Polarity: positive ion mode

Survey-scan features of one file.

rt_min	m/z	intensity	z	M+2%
15.21	582.586	5.0e1	-	-
15.21	369.291	5.0e1	-	-
15.21	623.635	3.4e1	-	-
15.21	612.544	3.1e1	-	-
15.21	686.649	2.9e1	-	-
15.21	476.412	1.6e1	-	-
15.22	576.543	6.8e1	1	-
15.22	554.550	5.7e1	-	-
15.22	596.604	4.6e1	-	-
15.22	609.606	3.4e1	-	-
15.22	561.518	3.3e1	-	-
15.22	579.553	3.2e1	-	-
15.22	633.603	2.9e1	-	-
15.22	483.475	2.8e1	-	-
15.22	556.560	2.6e1	-	-
15.22	156.987	1.9e1	-	-
15.22	286.904	1.8e1	-	-
15.22	671.618	1.7e1	-	-
15.22	599.522	1.7e1	-	-
15.22	542.184	1.6e1	-	-
15.22	124.964	1.6e1	-	-
15.22	613.538	1.5e1	-	-
15.22	701.670	1.3e1	-	-
15.22	627.170	1.2e1	-	-
15.23	648.641	4.7e1	-	-
15.23	676.667	4.3e1	-	-
15.23	101.008	4.2e1	-	-
15.23	626.565	2.8e1	-	-
15.23	684.633	2.2e1	-	-
15.23	458.464	1.3e1	-	-
15.24	590.556	5.8e1	-	-
15.24	492.445	3.4e1	-	-
15.24	511.497	3.2e1	-	-
15.25	602.558	5.3e1	-	-
15.25	630.594	5.0e1	-	-
15.25	587.535	1.9e1	-	-
15.25	703.684	1.6e1	-	-
15.25	505.446	1.3e1	-	-
15.25	497.491	3.2e1	-	-
15.25	114.014	2.6e1	-	-
15.25	657.602	2.1e1	-	-
15.25	172.984	1.2e1	-	-
15.25	226.942	1.2e1	-	-
15.26	508.478	6.9e1	-	-
15.26	186.978	6.1e1	-	-
15.26	634.614	5.4e1	-	-
15.26	498.501	4.6e1	-	-
15.26	551.537	4.2e1	-	-
15.26	565.554	4.1e1	-	-
15.26	662.637	3.9e1	-	-
15.26	581.575	3.4e1	-	-
15.26	635.627	3.4e1	-	-
15.26	589.553	2.9e1	-	-
15.26	456.451	2.8e1	-	-
15.26	103.957	2.3e1	-	-
15.26	513.520	2.2e1	-	-
15.26	732.746	1.3e1	-	-
15.26	125.969	1.3e1	-	-
15.27	592.576	7.4e1	1	-
15.27	100.011	6.5e1	-	-
15.27	648.630	5.1e1	-	-
15.27	494.460	4.9e1	-	-
15.27	624.626	4.3e1	-	-
15.27	468.451	3.8e1	-	-
15.27	530.472	2.7e1	-	-
15.27	490.427	2.3e1	-	-
15.27	659.624	2.2e1	-	-
15.27	540.189	1.9e1	-	-
15.27	433.225	1.5e1	-	-
15.28	572.520	4.6e1	-	-
15.28	146.977	3.7e1	-	-
15.28	561.511	3.0e1	-	-
15.28	547.498	2.4e1	-	-
15.28	677.670	2.1e1	-	-
15.28	113.517	2.0e1	-	-
15.28	485.489	1.9e1	-	-
15.29	604.577	7.6e1	-	-
15.29	606.593	6.5e1	-	-
15.29	482.469	5.1e1	-	-
15.29	586.533	4.3e1	-	-
15.29	518.461	4.1e1	-	-
15.29	664.665	3.7e1	-	-
15.29	702.670	2.4e1	-	-
15.29	487.357	1.5e1	-	-
15.30	554.555	6.6e1	-	-
15.30	602.562	4.7e1	-	-
15.30	471.322	4.6e1	-	-
15.30	313.265	4.3e1	-	-
15.30	706.709	1.9e1	-	-
15.30	516.437	1.7e1	-	-
15.30	714.687	1.6e1	-	-
15.31	608.608	7.0e1	-	-
15.31	512.510	6.2e1	1	-
15.31	637.629	3.1e1	-	-
15.31	156.990	2.0e1	-	-
15.31	646.620	5.5e1	-	-
15.31	508.266	3.4e1	-	-
15.31	100.960	2.7e1	-	-
15.31	696.630	1.7e1	-	-
15.32	540.540	7.4e1	-	-
15.32	527.232	6.7e1	-	-
15.32	602.550	4.8e1	-	-
15.32	656.605	3.0e1	-	-
15.32	587.529	2.7e1	-	-
15.32	555.560	2.4e1	-	-
15.32	158.962	2.0e1	-	-
15.32	629.573	1.7e1	-	-
15.33	634.624	6.0e1	-	-
15.33	145.957	5.9e1	-	-
15.33	664.655	4.7e1	-	-
15.33	660.626	4.4e1	-	-
15.33	484.482	4.1e1	-	-
15.33	480.442	4.0e1	-	-
15.33	527.537	3.8e1	-	-
15.33	581.586	3.6e1	-	-
15.33	504.448	3.4e1	-	-
15.33	670.630	3.3e1	-	-
15.33	704.688	3.2e1	-	-
15.33	514.523	2.9e1	-	-
15.33	594.278	2.5e1	-	-
15.34	223.989	5.8e1	-	-
15.34	539.187	5.2e1	-	-
15.34	186.982	5.2e1	-	-
15.34	537.515	4.3e1	-	-
15.34	525.524	3.9e1	-	-
15.34	676.661	3.2e1	-	-
15.34	542.569	2.6e1	-	-
15.34	456.439	2.3e1	-	-
15.34	601.540	2.3e1	-	-
15.34	454.449	1.9e1	-	-
15.34	422.349	1.8e1	-	-
15.35	574.527	6.7e1	-	-
15.35	506.465	5.3e1	-	-
15.35	674.651	4.1e1	1	-
15.35	514.532	3.1e1	-	-
15.35	643.590	2.1e1	-	-
15.36	496.481	7.1e1	-	-
15.36	658.621	4.5e1	-	-
15.36	498.499	4.3e1	-	-
15.36	595.578	3.8e1	-	-
15.36	622.617	7.3e1	-	-
15.36	588.541	5.3e1	-	-
15.36	482.475	4.7e1	-	-
15.36	680.678	2.9e1	-	-
15.36	490.440	2.0e1	-	-
15.36	494.814	1.7e1	-	-
15.37	646.625	5.6e1	-	-
15.37	630.588	5.2e1	-	-
15.37	662.642	4.7e1	-	-
15.37	569.577	3.3e1	-	-
15.37	495.463	3.2e1	-	-
15.37	645.615	2.8e1	-	-
15.37	433.236	1.7e1	-	-
15.38	554.560	7.4e1	-	-
15.38	642.606	2.7e1	-	-
15.38	533.473	1.9e1	-	-
15.38	733.726	1.3e1	-	-
15.39	618.586	6.6e1	-	-
15.39	532.483	4.8e1	-	-
15.39	591.564	4.4e1	-	-
15.39	535.496	4.1e1	-	-
15.39	165.990	3.8e1	-	-
15.39	603.548	3.5e1	-	-
15.39	103.958	2.4e1	-	-
15.39	454.437	2.2e1	-	-
15.39	493.443	1.7e1	-	-
15.40	508.485	6.9e1	-	-
15.40	582.587	6.2e1	-	-
15.40	575.530	4.2e1	-	-
15.40	470.464	3.6e1	-	-
15.40	481.448	1.6e1	-	-
15.41	573.519	2.7e1	-	-
15.41	158.969	2.2e1	-	-
15.42	608.602	7.5e1	-	-
15.42	560.505	6.4e1	-	-
15.42	498.492	5.5e1	-	-
15.42	539.529	5.2e1	-	-
15.42	690.665	3.4e1	-	-
15.42	663.656	3.1e1	-	-
15.42	701.662	2.2e1	-	-
15.42	141.984	6.7e1	-	-
15.42	563.531	6.1e1	-	-
15.42	593.569	4.8e1	-	-
15.42	586.525	4.5e1	-	-
15.42	600.543	4.2e1	-	-
15.42	509.480	3.2e1	-	-
15.42	306.903	1.9e1	-	-
15.42	143.064	1.7e1	-	-
15.42	728.712	1.6e1	-	-
15.43	520.483	6.8e1	-	-
15.43	534.491	6.7e1	-	-
15.43	565.538	5.1e1	-	-
15.43	551.527	5.0e1	-	-
15.43	535.505	4.4e1	-	-
15.43	633.601	3.9e1	-	-
15.43	480.450	3.7e1	-	-
15.43	628.571	3.6e1	-	-
15.43	504.444	2.8e1	-	-
15.43	456.446	2.6e1	-	-
15.43	687.660	2.2e1	-	-
15.43	325.263	2.0e1	-	-
15.43	667.680	1.9e1	-	-
15.43	453.780	1.8e1	-	-
15.44	662.651	6.0e1	-	-
15.44	660.629	5.5e1	-	-
15.44	465.255	5.1e1	-	-
15.44	223.984	4.4e1	-	-
15.44	537.509	4.3e1	-	-
15.44	603.562	3.8e1	-	-
15.44	523.502	3.5e1	-	-
15.44	138.978	2.8e1	-	-
15.44	472.481	1.8e1	-	-
15.45	577.544	4.7e1	-	-
15.45	635.614	4.6e1	-	-
15.45	637.638	3.5e1	-	-
15.45	684.629	2.9e1	-	-
15.45	631.589	2.6e1	-	-
15.45	245.877	2.0e1	-	-
15.45	384.280	1.2e1	-	-
15.46	494.468	5.7e1	-	-
15.46	678.672	4.7e1	-	-
15.46	589.542	3.7e1	-	-
15.46	619.579	3.6e1	-	-
15.46	647.622	3.4e1	-	-
15.46	539.183	2.7e1	-	-
15.46	100.959	2.5e1	-	-
15.46	573.503	2.5e1	-	-
15.46	516.454	2.2e1	-	-
15.47	512.507	6.2e1	-	-
15.47	470.468	3.1e1	-	-
15.47	559.490	2.3e1	-	-
15.47	644.608	4.9e1	-	-
15.47	157.083	4.2e1	-	-
15.47	692.675	3.9e1	-	-
15.47	473.226	1.9e1	-	-
15.47	705.707	1.7e1	-	-
15.47	341.261	1.1e1	-	-
15.48	506.253	5.3e1	-	-
15.48	383.273	5.3e1	-	-
15.48	484.482	4.5e1	-	-
15.48	518.469	4.3e1	-	-
15.48	101.008	3.4e1	-	-
15.48	666.660	3.3e1	-	-
15.48	675.648	2.8e1	-	-
15.48	703.702	1.6e1	-	-
15.48	444.443	1.4e1	-	-
15.49	496.480	6.9e1	-	-
15.49	600.555	5.0e1	-	-
15.49	607.579	4.3e1	-	-
15.49	226.950	2.7e1	-	-
15.49	158.964	2.6e1	-	-
15.50	512.518	6.3e1	-	-
15.50	579.554	6.1e1	-	-
15.50	656.610	4.6e1	-	-
15.50	561.522	3.9e1	-	-
15.50	528.534	3.5e1	-	-
15.50	514.524	3.3e1	-	-
15.50	615.561	2.5e1	-	-
15.50	499.496	2.0e1	-	-
15.51	581.570	4.8e1	-	-
15.51	623.623	4.8e1	-	-
15.51	670.618	3.6e1	-	-
15.51	661.644	3.4e1	-	-
15.51	601.541	3.2e1	-	-
15.51	137.965	1.7e1	-	-
15.51	102.089	1.3e1	-	-
15.52	482.467	5.7e1	-	-
15.52	555.566	4.1e1	-	-
15.52	436.385	1.3e1	-	-
15.53	186.981	4.9e1	-	-
15.53	581.581	4.4e1	-	-
15.53	523.499	4.2e1	-	-
15.53	511.503	3.7e1	-	-
15.53	716.690	3.2e1	-	-
15.53	146.980	3.1e1	-	-
15.53	504.452	3.0e1	-	-
15.53	653.669	2.2e1	-	-
15.53	245.883	2.2e1	-	-
15.53	490.429	1.8e1	-	-
15.53	621.612	5.3e1	-	-
15.53	600.542	5.0e1	-	-
15.53	558.491	4.4e1	-	-
15.53	649.637	4.3e1	-	-
15.53	529.250	3.3e1	-	-
15.53	667.699	2.0e1	-	-
15.54	588.537	7.6e1	-	-
15.54	223.990	4.3e1	-	-
15.54	142.989	3.3e1	-	-
15.54	631.587	3.1e1	-	-
15.54	521.495	3.1e1	-	-
15.54	544.489	2.9e1	-	-
15.54	689.663	2.8e1	-	-
15.54	513.516	2.5e1	-	-
15.54	712.678	2.0e1	-	-
15.54	453.789	1.5e1	-	-
15.55	526.530	7.2e1	-	-
15.55	565.548	6.6e1	-	-
15.55	506.470	4.8e1	-	-
15.55	468.445	3.3e1	-	-
15.55	673.635	3.1e1	-	-
15.55	698.659	2.6e1	-	-
15.55	454.425	2.1e1	-	-
15.55	306.895	1.8e1	-	-
15.55	731.702	1.4e1	-	-
15.56	498.500	5.2e1	1	-
15.56	115.964	3.5e1	-	-
15.56	629.570	2.9e1	-	-
15.56	701.669	2.5e1	-	-
15.56	703.663	2.1e1	-	-
15.57	532.479	5.1e1	-	-
15.57	688.664	4.4e1	-	-
15.57	492.451	3.5e1	-	-
15.57	625.641	2.9e1	-	-
15.57	527.524	2.9e1	-	-
15.57	470.459	2.9e1	-	-
15.57	138.973	2.5e1	-	-
15.57	110.017	1.9e1	-	-
15.57	640.677	1.9e1	-	-
15.58	568.576	7.3e1	-	-
15.58	644.609	5.7e1	-	-
15.58	660.628	5.4e1	-	-
15.58	652.653	4.5e1	-	-
15.58	678.664	4.4e1	-	-
15.58	702.674	3.7e1	-	-
15.58	665.663	3.7e1	-	-
15.58	663.663	3.3e1	-	-
15.58	659.613	3.3e1	-	-
15.58	101.505	2.8e1	-	-
15.58	569.580	4.7e1	-	-
15.58	157.081	4.5e1	-	-
15.58	539.535	4.3e1	-	-
15.58	647.616	3.8e1	-	-
15.58	535.490	3.6e1	-	-
15.58	447.243	2.9e1	-	-
15.58	687.644	2.4e1	-	-
15.58	626.656	2.0e1	-	-
15.59	140.992	6.9e1	-	-
15.59	589.542	6.0e1	-	-
15.59	484.480	4.6e1	1	-
15.59	509.483	4.1e1	-	-
15.59	100.008	4.0e1	-	-
15.59	656.613	3.8e1	-	-
15.59	699.627	1.7e1	-	-
15.59	693.713	1.5e1	-	-
15.60	636.639	7.6e1	-	-
15.60	648.634	7.5e1	-	-
15.60	623.629	4.4e1	-	-
15.60	528.544	4.3e1	-	-
15.60	518.461	4.0e1	-	-
15.60	478.438	2.2e1	-	-
15.60	732.712	2.1e1	-	-
15.60	306.890	1.7e1	-	-
15.60	541.189	1.2e1	-	-
15.61	560.507	6.6e1	-	-
15.61	114.016	1.8e1	-	-
15.62	560.514	7.5e1	-	-
15.62	144.982	7.4e1	-	-
15.62	339.344	6.4e1	-	-
15.62	700.666	3.3e1	-	-
15.62	514.526	3.1e1	-	-
15.62	714.685	3.0e1	-	-
15.62	528.251	1.5e1	-	-
15.62	117.960	1.4e1	-	-
15.63	660.644	6.5e1	-	-
15.63	581.580	5.9e1	-	-
15.63	586.526	5.6e1	-	-
15.63	666.667	5.1e1	-	-
15.63	521.487	3.4e1	-	-
15.63	640.667	2.4e1	-	-
15.63	472.491	2.0e1	-	-
15.63	311.250	1.7e1	-	-
15.64	512.511	6.9e1	-	-
15.64	674.655	6.2e1	-	-
15.64	591.563	6.0e1	-	-
15.64	480.453	3.7e1	-	-
15.64	670.633	3.2e1	-	-
15.64	497.488	3.2e1	-	-
15.64	507.473	2.5e1	-	-
15.64	149.931	1.4e1	-	-
15.64	515.362	1.2e1	-	-
15.64	508.484	7.0e1	-	-
15.64	140.995	5.9e1	-	-
15.64	541.546	4.6e1	-	-
15.64	572.506	4.2e1	-	-
15.64	680.700	4.1e1	-	-
15.64	561.513	3.5e1	-	-
15.64	629.579	3.4e1	-	-
15.64	679.682	3.2e1	-	-
15.64	673.643	2.9e1	-	-
15.64	612.629	2.8e1	-	-
15.64	103.956	2.5e1	-	-
15.64	508.261	2.2e1	-	-
15.65	567.558	6.4e1	-	-
15.65	656.597	4.2e1	-	-
15.65	383.270	2.6e1	-	-
15.65	557.579	2.0e1	-	-
15.65	113.515	1.4e1	-	-
15.66	582.586	7.5e1	-	-
15.66	614.558	6.2e1	-	-
15.66	611.632	4.0e1	-	-
